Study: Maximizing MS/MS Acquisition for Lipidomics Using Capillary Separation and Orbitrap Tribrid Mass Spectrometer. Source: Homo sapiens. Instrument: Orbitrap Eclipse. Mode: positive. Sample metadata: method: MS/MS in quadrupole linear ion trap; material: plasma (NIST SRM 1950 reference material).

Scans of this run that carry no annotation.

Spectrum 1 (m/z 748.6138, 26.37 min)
(86.111,5), (184.091,100), (185.124,13), (186.098,5)
(287.230,4), (364.333,3), (385.316,19), (607.568,4)
(624.659,2), (705.475,9)

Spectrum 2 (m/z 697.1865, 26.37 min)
(81.008,14), (102.140,23), (133.875,12), (184.054,100)
(239.003,9), (263.849,12), (367.166,26), (399.709,14)
(401.245,10), (401.681,11), (409.331,12), (438.322,20)
(460.918,20), (471.039,12), (485.712,15), (514.860,13)
(545.218,13), (554.942,34), (570.197,15), (573.586,13)
(591.182,19), (663.528,11)

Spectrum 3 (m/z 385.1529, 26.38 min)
(73.020,21), (91.015,29), (148.982,31), (151.061,14)
(167.054,30), (168.045,12), (168.981,15), (221.154,18)
(222.132,13), (223.083,31), (225.091,87), (226.214,12)
(226.958,100), (229.005,22), (239.042,35), (240.084,29)
(240.899,16), (241.255,18), (297.155,16), (297.991,17)
(301.096,31), (369.075,15)

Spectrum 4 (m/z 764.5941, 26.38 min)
(125.039,2), (184.179,100), (185.066,54), (186.031,52)
(187.032,12), (188.041,2)

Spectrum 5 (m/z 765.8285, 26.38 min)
(86.064,8), (125.010,2), (184.011,100), (185.021,72)
(186.079,82), (187.115,30), (188.027,9)

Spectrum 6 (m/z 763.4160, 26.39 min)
(184.119,100), (184.958,54), (185.995,39), (187.073,5)

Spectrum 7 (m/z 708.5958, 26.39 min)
(83.934,3), (97.064,4), (101.906,14), (179.166,4)
(183.814,9), (184.137,100), (185.151,10), (185.997,17)
(199.140,3), (203.084,3), (213.175,3), (268.938,3)
(284.850,6), (297.909,5), (439.322,5), (495.063,3)
(579.459,3), (596.386,3), (607.515,12), (655.385,7)
(678.536,4), (702.099,3)

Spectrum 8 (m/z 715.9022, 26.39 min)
(183.946,62), (282.744,24), (356.778,58), (384.838,87)
(385.425,16), (398.765,20), (426.709,42), (427.158,28)
(441.748,61), (467.546,24), (468.535,36), (468.968,73)
(484.062,14), (510.809,100), (514.815,32), (515.416,15)
(521.919,19), (536.890,29), (542.821,50), (564.856,21)
(578.909,81), (605.902,41)

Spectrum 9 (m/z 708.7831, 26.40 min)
(81.073,5), (83.946,5), (102.122,8), (123.109,15)
(165.957,5), (183.941,15), (190.923,5), (201.993,6)
(216.241,18), (264.076,13), (284.232,9), (285.084,5)
(298.292,7), (311.375,9), (314.335,12), (406.257,5)
(406.693,5), (425.954,7), (485.272,10), (569.635,100)
(570.341,7), (574.923,10)

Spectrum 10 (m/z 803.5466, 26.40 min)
(86.055,2), (117.020,2), (183.778,2), (184.102,100)
(185.094,18), (186.208,4), (281.333,2), (382.049,3)
(387.402,9), (620.604,5), (744.501,11)

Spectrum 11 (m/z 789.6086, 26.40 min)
(86.060,7), (125.016,3), (184.015,100), (185.071,37)
(186.101,28), (187.025,3), (478.325,2), (504.346,4)

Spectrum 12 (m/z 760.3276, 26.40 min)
(86.077,4), (87.040,100), (105.882,14), (106.908,21)
(119.876,3), (120.837,4), (127.975,32), (183.048,82)
(185.968,8), (313.235,4), (419.269,4), (445.322,4)
(478.431,32), (496.416,71), (504.447,35), (522.441,9)
(577.639,35)
